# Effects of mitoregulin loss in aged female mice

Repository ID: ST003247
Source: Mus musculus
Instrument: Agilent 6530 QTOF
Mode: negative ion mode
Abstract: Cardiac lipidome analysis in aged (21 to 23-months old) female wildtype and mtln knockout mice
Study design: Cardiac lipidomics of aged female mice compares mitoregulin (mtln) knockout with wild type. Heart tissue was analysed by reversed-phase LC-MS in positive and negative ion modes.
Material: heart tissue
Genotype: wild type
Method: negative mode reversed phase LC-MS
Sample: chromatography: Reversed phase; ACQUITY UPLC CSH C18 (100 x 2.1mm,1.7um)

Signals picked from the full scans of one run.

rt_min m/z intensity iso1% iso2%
0.30 352.7 2.5e2 - -
0.51 355.9 3.2e2 - -
0.68 352.7 3.2e2 - -
0.77 196.9 5.5e2 - -
0.77 391.1 5.2e2 - -
0.77 231.0 3.5e2 - -
0.77 273.1 3.3e2 - -
0.79 209.1 4.4e2 - -
0.79 222.1 3.6e2 - -
0.80 213.0 4.2e2 - -
0.80 583.4 4.0e2 - -
0.80 225.0 3.2e2 - -
0.80 386.1 2.9e2 - -
0.81 206.1 5.3e2 - -
0.81 219.0 3.9e2 - -
0.81 208.0 3.8e2 - -
0.81 129.0 3.6e2 - -
0.81 148.0 2.5e2 - -
0.82 283.0 5.0e2 - -
0.82 242.1 4.9e2 - -
0.82 164.1 4.7e2 - -
0.82 119.0 3.9e2 - -
0.82 629.4 3.8e2 - -
0.83 812.5 5.1e2 - -
0.83 387.2 4.1e2 - -
0.83 135.0 4.0e2 - -
0.83 137.0 3.5e2 - -
0.83 173.0 3.4e2 - -
0.83 103.0 3.2e2 - -
0.83 490.2 3.2e2 - -
0.84 339.1 4.3e2 - -
0.84 263.0 3.2e2 - -
0.84 289.1 3.2e2 - -
0.84 186.0 3.2e2 - -
0.86 201.0 5.2e2 - -
0.87 117.1 3.0e2 - -
0.89 121.0 5.5e2 - -
0.92 214.1 4.4e2 - -
0.92 219.1 3.5e2 - -
0.93 228.2 3.6e2 - -
0.93 1239.7 2.7e2 - -
1.08 119.0 2.8e2 - -
1.11 193.1 4.3e2 - -
1.11 340.1 3.7e2 - -
1.12 173.1 5.1e2 - -
1.13 511.2 4.3e2 - -
1.14 629.4 3.1e2 - -
1.15 351.1 5.1e2 - -
1.15 388.2 4.8e2 - -
1.15 261.1 4.3e2 - -
1.15 282.2 3.3e2 - -
1.15 295.1 2.9e2 - -
1.16 228.2 5.2e2 - -
1.16 834.4 3.9e2 - -
1.16 1378.9 3.7e2 87 -
1.16 353.1 3.6e2 - -
1.16 342.1 2.7e2 - -
1.18 267.1 3.9e2 - -
1.18 125.0 3.5e2 - -
1.19 360.2 3.0e2 - -
1.19 241.1 2.4e2 - -
1.20 503.2 4.3e2 - -
1.20 267.1 4.0e2 - -
1.20 514.2 2.8e2 - -
1.21 235.2 4.2e2 - -
1.22 476.2 5.2e2 - -
1.22 126.0 4.7e2 - -
1.24 187.1 4.1e2 - -
1.25 298.2 4.6e2 - -
1.25 467.2 2.6e2 - -
1.26 299.1 3.1e2 - -
1.27 367.1 3.9e2 - -
1.27 499.4 2.8e2 - -
1.28 453.3 4.4e2 - -
1.28 462.2 3.7e2 - -
1.29 224.8 2.6e2 - -
1.31 239.1 4.2e2 - -
1.31 443.3 3.2e2 - -
1.31 445.2 3.1e2 - -
1.34 1492.9 3.5e2 - -
1.34 333.1 3.1e2 - -
1.35 313.2 3.7e2 - -
1.35 535.2 3.7e2 - -
1.37 295.1 2.8e2 - -
1.39 581.3 3.3e2 - -
1.43 457.3 4.0e2 - -
1.43 414.3 3.1e2 - -
1.44 239.2 4.1e2 - -
1.45 484.3 4.9e2 - -
1.47 317.2 5.1e2 - -
1.51 150.0 2.6e2 - -
1.54 550.3 4.4e2 - -
1.54 430.3 3.2e2 - -
1.59 434.2 2.9e2 - -
1.64 277.1 4.5e2 - -
1.66 577.1 5.0e2 - -
1.66 473.3 3.6e2 - -
1.67 386.2 4.5e2 - -
1.71 507.3 3.2e2 - -
1.72 499.4 5.0e2 - -
1.74 326.2 3.0e2 - -
1.76 303.2 5.4e2 - -
1.76 233.2 4.1e2 - -
1.80 538.3 3.2e2 - -
1.91 500.3 4.1e2 - -
1.92 269.2 3.4e2 - -
1.95 589.3 5.3e2 - -
1.99 307.1 3.3e2 - -
2.14 388.3 3.6e2 - -
2.17 279.2 3.0e2 - -
2.24 318.7 4.4e2 - -
2.28 590.3 2.7e2 - -
2.29 591.3 4.4e2 - -
2.33 623.3 4.0e2 - -
2.37 583.3 4.4e2 - -
2.37 622.3 4.2e2 - -
2.40 1035.7 5.3e2 64 -
2.47 337.1 5.3e2 - -
2.50 255.2 3.0e2 - -
2.54 444.3 2.8e2 - -
2.57 572.4 5.3e2 - -
2.65 478.3 3.9e2 - -
2.74 470.3 3.8e2 - -
2.78 144.1 3.3e2 - -
2.80 297.2 5.0e2 - -
2.80 436.3 4.5e2 - -
3.05 462.3 5.1e2 - -
3.05 451.3 2.5e2 - -
3.28 318.7 4.1e2 - -
3.33 276.8 2.8e2 - -
3.46 636.3 3.6e2 - -
3.63 277.2 4.5e2 - -
3.63 473.3 3.8e2 - -
3.65 318.7 2.8e2 - -
3.73 378.3 2.6e2 - -
3.77 653.4 4.4e2 - -
3.77 691.4 4.3e2 - -
3.77 783.3 4.1e2 - -
3.78 757.6 3.6e2 - -
3.82 150.0 2.5e2 - -
3.88 681.4 3.4e2 - -
3.88 318.7 2.7e2 - -
3.89 367.2 4.3e2 - -
3.89 359.2 3.5e2 - -
3.90 485.3 3.2e2 - -
3.92 325.2 3.7e2 - -
3.94 680.3 4.2e2 - -
4.00 723.4 4.9e2 - -
4.05 100.9 3.3e2 - -
4.08 445.2 3.8e2 - -
4.09 726.3 3.8e2 - -
4.10 567.1 3.3e2 - -
4.10 463.3 3.1e2 - -
4.22 305.2 5.0e2 - -
4.24 372.3 3.5e2 - -
4.27 596.4 5.2e2 - -
4.27 635.4 4.4e2 - -
4.27 510.4 3.0e2 - -
4.27 318.7 2.8e2 - -
4.35 276.8 3.1e2 - -
4.39 374.3 4.1e2 - -
4.40 299.3 5.3e2 - -
4.40 674.5 4.7e2 - -
4.40 594.5 4.6e2 - -
4.40 437.3 4.2e2 - -
4.41 323.2 4.8e2 - -
4.41 820.5 3.5e2 - -
4.41 533.5 3.4e2 - -
4.42 485.3 4.5e2 - -
4.42 481.3 4.0e2 - -
4.42 340.2 3.8e2 - -
4.42 585.3 3.8e2 - -
4.42 854.5 3.5e2 - -
4.42 794.5 3.2e2 - -
4.43 367.2 5.3e2 - -
4.43 838.5 4.5e2 - -
4.43 836.5 3.5e2 - -
4.43 810.5 3.4e2 - -
4.43 419.3 2.7e2 - -
4.45 242.2 4.4e2 - -
4.45 327.2 3.2e2 - -
4.46 669.4 5.5e2 59 -
4.48 410.3 5.2e2 - -
4.48 674.5 5.0e2 - -
4.48 100.9 3.4e2 - -
4.49 446.3 3.7e2 - -
4.52 875.5 4.8e2 - -
4.60 492.3 5.5e2 - -
4.67 641.1 4.1e2 - -
4.69 735.3 4.4e2 - -
4.69 760.4 4.1e2 - -
4.80 568.4 3.6e2 - -
4.86 276.8 4.1e2 - -
4.92 815.5 4.7e2 - -
4.98 624.4 3.8e2 - -
5.04 404.3 4.1e2 - -
5.07 590.4 3.3e2 - -
5.17 933.5 3.3e2 - -
5.18 474.4 5.5e2 - -
5.18 242.2 4.2e2 - -
